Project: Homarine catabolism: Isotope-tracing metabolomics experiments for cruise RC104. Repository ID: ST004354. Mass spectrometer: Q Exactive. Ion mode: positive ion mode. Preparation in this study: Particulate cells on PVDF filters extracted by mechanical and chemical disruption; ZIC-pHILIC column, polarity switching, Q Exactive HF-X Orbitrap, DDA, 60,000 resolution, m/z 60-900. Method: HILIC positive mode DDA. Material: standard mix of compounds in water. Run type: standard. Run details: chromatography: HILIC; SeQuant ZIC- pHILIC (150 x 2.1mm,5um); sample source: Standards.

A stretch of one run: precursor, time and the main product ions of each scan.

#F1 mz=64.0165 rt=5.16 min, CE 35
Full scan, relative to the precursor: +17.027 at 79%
55.5066|59%
64.0190|100%

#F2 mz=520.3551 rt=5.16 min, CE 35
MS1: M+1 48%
57.0707|40%
62.0877|36%
69.9784|30%
123.8440|39%
226.9787|46%
251.0471|93%
307.1092|98%
363.1716|100%
413.0852|35%
419.2336|57%
422.1627|38%
475.2960|45%

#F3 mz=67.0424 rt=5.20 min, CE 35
51.1901|68%
51.9750|61%
58.5916|76%
58.8071|71%
63.2771|66%
67.0425|100%

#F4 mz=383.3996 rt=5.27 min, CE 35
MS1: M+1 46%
101.9468|16%
128.9537|36%
136.0939|13%
145.0858|21%
165.1387|21%
185.8907|14%
193.1337|100%
196.1691|16%
260.8267|15%
313.1764|32%
334.1675|15%
364.8667|36%
365.8654|33%

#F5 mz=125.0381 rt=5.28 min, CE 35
84.0814|19%
97.0768|12%
102.0223|100%
120.0327|77%

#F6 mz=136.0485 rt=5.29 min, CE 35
94.0405|34%
119.0355|100%

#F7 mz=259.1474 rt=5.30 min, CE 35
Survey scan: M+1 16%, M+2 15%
57.0707|54%
76.0161|41%
78.9033|49%
106.9563|41%
112.0828|42%
126.9520|52%
133.0386|50%
133.1014|69%
161.0967|47%
175.1120|88%
195.2373|41%
199.1492|52%
213.1633|63%
217.1593|100%
218.0739|45%
225.9820|50%
231.1750|94%

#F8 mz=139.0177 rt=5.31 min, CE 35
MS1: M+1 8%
56.9656|100%
94.9674|22%
121.0400|54%

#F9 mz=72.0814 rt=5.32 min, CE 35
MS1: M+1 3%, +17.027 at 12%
53.0394|1%
55.0551|21%
56.0503|1%
57.0581|7%
72.0815|100%

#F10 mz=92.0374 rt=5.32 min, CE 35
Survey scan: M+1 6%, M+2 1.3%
52.0190|100%
55.1774|8%
61.1420|10%
65.0267|25%
75.5113|8%
75.7506|9%
87.1596|8%
92.0375|17%

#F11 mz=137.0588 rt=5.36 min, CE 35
120.0389|4%
121.9709|3%
137.0590|100%

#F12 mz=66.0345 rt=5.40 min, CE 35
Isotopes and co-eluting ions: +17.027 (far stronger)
58.4465|2%
60.0287|2%
61.6912|2%
64.2428|2%
66.0346|100%

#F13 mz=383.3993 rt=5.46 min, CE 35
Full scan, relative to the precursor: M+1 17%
85.9088|14%
128.9535|18%
131.0351|16%
144.9931|19%
152.0772|17%
156.8882|16%
193.1337|90%
234.0775|100%
251.0187|15%
273.8853|16%
307.9559|18%
313.1743|26%
364.8672|18%

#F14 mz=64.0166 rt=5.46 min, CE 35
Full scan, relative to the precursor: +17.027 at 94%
54.5655|57%
55.5331|77%
64.0189|100%

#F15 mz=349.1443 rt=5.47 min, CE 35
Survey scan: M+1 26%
96.8646|20%
128.9539|100%
136.0482|39%
136.0622|31%
157.0625|19%
160.8188|20%
200.8430|21%
235.9732|27%
300.9260|21%
318.3891|23%

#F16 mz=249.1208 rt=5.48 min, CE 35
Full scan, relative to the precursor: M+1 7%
61.9670|2%
65.9595|3%
66.9399|3%
68.9767|2%
113.9511|3%
114.0665|20%
136.0483|100%
136.9718|2%
161.0964|5%
166.8670|4%

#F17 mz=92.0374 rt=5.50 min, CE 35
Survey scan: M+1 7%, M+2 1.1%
52.0190|100%
65.0267|26%
66.0220|9%
92.0376|9%

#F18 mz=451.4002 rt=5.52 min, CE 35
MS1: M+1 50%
114.0666|100%
180.9717|19%
182.9769|23%
191.8460|19%
226.9853|24%
231.7983|23%
297.9084|18%
338.0014|22%
375.6527|20%
381.9471|26%
451.3953|25%

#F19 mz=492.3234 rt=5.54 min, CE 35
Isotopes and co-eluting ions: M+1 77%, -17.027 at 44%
57.0707|29%
62.0398|14%
65.0660|13%
127.0747|15%
136.0482|44%
212.0947|22%
226.9991|17%
251.0468|97%
284.9701|14%
307.1094|80%
363.1725|100%
419.2341|68%
475.2969|62%

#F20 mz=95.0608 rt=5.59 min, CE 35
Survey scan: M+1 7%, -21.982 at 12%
53.9983|14%
54.0346|15%
59.9618|4%
62.0679|4%
67.0550|14%
68.0503|14%
72.0286|23%
95.0609|100%

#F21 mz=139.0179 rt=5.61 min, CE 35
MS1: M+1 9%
54.9384|22%
55.0572|22%
56.9656|100%
73.9630|25%
111.0556|45%
114.9590|25%
121.0400|58%

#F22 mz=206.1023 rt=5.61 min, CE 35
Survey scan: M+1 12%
63.9327|29%
63.9347|27%
87.0447|100%
116.0530|58%
120.9725|66%
154.8562|26%
191.1434|93%

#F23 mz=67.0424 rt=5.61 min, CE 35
57.5284|63%
57.6615|64%
60.8555|70%
67.0423|100%

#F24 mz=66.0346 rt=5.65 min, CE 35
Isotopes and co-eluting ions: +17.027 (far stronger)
51.7818|2%
54.3092|2%
57.1445|2%
59.4206|2%
62.7949|2%
66.0346|100%

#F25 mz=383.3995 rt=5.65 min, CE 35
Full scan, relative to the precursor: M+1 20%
128.9539|16%
144.9929|25%
191.0511|10%
193.1337|67%
215.1840|100%
234.0772|74%
257.2831|9%
282.1985|10%
313.1756|17%
324.1301|10%
328.1588|10%
357.3080|10%

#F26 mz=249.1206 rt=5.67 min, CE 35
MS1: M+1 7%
68.8817|3%
88.0204|3%
114.0666|12%
136.0483|100%
166.8666|8%

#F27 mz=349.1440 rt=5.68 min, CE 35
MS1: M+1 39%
111.0584|31%
128.9538|100%
136.0485|86%
187.1696|33%
328.3725|32%

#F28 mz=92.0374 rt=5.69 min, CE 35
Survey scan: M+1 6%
52.0190|100%
56.0507|10%
59.8880|9%
65.0268|26%
66.0220|11%
72.9282|9%
92.0374|16%

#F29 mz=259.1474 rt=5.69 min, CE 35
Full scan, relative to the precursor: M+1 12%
78.9732|42%
81.0706|48%
107.0862|34%
165.1395|31%
171.1178|50%
175.1119|40%
189.1643|46%
191.0829|43%
213.1641|66%
217.1589|100%
231.1741|50%

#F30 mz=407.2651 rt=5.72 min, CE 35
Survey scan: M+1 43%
50.9546|26%
114.0668|100%
186.2145|27%
212.0960|26%
224.7933|47%
230.9014|25%
234.0773|33%
299.8956|26%

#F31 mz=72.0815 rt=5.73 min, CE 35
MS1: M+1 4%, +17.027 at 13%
53.0394|1%
55.0551|21%
56.0503|1%
57.0581|7%
72.0815|100%

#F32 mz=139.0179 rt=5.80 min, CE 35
56.0518|30%
56.9657|100%
87.0398|37%
111.0560|60%
111.0923|59%
121.0401|72%

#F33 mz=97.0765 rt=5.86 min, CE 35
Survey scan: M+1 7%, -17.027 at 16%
56.0503|2%
69.0455|2%
70.0658|7%
70.9536|1%
97.0765|100%

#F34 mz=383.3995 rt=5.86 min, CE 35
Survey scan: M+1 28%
62.9824|12%
128.9538|32%
165.1386|20%
193.1335|100%
210.1852|14%
217.2682|88%
234.0773|41%
240.2629|12%
274.8244|13%
313.1762|30%
365.2077|20%

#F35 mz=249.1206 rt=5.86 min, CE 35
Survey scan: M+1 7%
109.0326|11%
114.0664|19%
136.0484|100%
161.0965|18%
166.8667|13%
203.0627|11%
204.1836|10%
207.9147|15%
226.9701|14%

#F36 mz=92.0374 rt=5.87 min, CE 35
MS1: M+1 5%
52.0190|100%
65.0267|17%
66.0219|9%
92.0374|16%

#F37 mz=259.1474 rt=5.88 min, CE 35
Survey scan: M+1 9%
51.9487|6%
100.9081|7%
154.8654|6%
157.1015|7%
171.1163|9%
175.1121|9%
189.1640|10%
192.8588|6%
199.1477|8%
213.8987|7%
214.1238|100%
217.1593|25%
231.1744|14%
235.9626|7%

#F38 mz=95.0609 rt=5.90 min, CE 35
53.9983|9%
54.0347|15%
58.0530|4%
67.0550|12%
68.0502|15%
72.0286|16%
86.1168|5%
95.0609|100%

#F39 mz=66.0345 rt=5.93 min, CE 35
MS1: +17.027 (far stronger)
57.6933|3%
62.5677|2%
63.4626|2%
66.0346|100%

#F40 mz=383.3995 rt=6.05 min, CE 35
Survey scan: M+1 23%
51.0397|13%
53.0594|13%
83.0861|17%
90.1206|15%
115.8802|13%
123.1093|14%
128.9536|36%
130.1309|13%
165.1384|13%
176.9012|13%
193.1344|100%
217.9070|14%
218.7957|33%
218.8089|40%
313.1752|26%
364.8659|40%
365.2074|21%
370.7908|14%

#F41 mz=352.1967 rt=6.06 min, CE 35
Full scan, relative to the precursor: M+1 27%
74.0810|39%
87.0448|60%
93.9499|40%
95.0861|67%
109.0580|41%
114.0667|100%
128.9537|45%
135.0740|38%
135.8792|43%
168.7890|34%
226.9862|49%
293.7287|40%

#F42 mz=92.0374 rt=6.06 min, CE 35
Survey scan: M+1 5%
52.0190|100%
52.5990|8%
55.6921|7%
59.7508|6%
61.2095|7%
65.0268|17%
67.3150|7%
83.5472|7%
89.6868|7%
92.0376|8%

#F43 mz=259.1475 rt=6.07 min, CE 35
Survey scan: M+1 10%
53.9058|18%
57.0707|39%
110.8841|20%
121.1017|19%
160.9317|20%
161.0965|25%
161.1325|24%
170.0797|27%
171.1158|28%
175.1119|35%
189.1277|22%
189.1632|36%
203.1068|31%
203.1781|23%
213.1646|29%
217.1592|100%
231.1741|42%

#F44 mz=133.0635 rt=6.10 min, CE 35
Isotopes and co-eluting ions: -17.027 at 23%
51.0731|65%
59.9780|64%
72.0815|72%
79.0398|58%
79.0668|74%
105.0706|100%

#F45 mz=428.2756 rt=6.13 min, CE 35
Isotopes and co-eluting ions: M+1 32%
79.0731|40%
173.8259|44%
207.7924|42%
247.1292|32%
325.3312|100%
361.3138|48%
391.1875|34%

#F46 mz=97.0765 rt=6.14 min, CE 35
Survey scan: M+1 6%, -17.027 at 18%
70.0658|7%
80.0141|1%
97.0766|100%

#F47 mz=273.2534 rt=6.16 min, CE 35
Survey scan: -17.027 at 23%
62.9824|47%
83.8921|43%
128.9539|89%
151.0998|47%
220.8847|100%
228.1959|67%

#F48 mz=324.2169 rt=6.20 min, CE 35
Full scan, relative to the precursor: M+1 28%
149.0238|100%
298.3507|79%

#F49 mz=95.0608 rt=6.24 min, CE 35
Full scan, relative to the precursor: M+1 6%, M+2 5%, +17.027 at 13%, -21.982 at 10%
53.9982|12%
54.0346|9%
67.0550|10%
68.0502|13%
72.0286|12%
81.0338|5%
95.0609|100%

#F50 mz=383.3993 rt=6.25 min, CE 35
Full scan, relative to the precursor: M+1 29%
63.8933|13%
128.9537|46%
161.1169|16%
163.1747|15%
193.1337|100%
213.1962|20%
313.1754|40%
364.8661|15%
365.8654|21%

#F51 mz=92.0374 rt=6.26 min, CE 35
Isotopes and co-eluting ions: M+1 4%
52.0190|100%
59.9042|6%
63.9704|5%
65.0267|15%
66.0220|6%
92.0375|14%
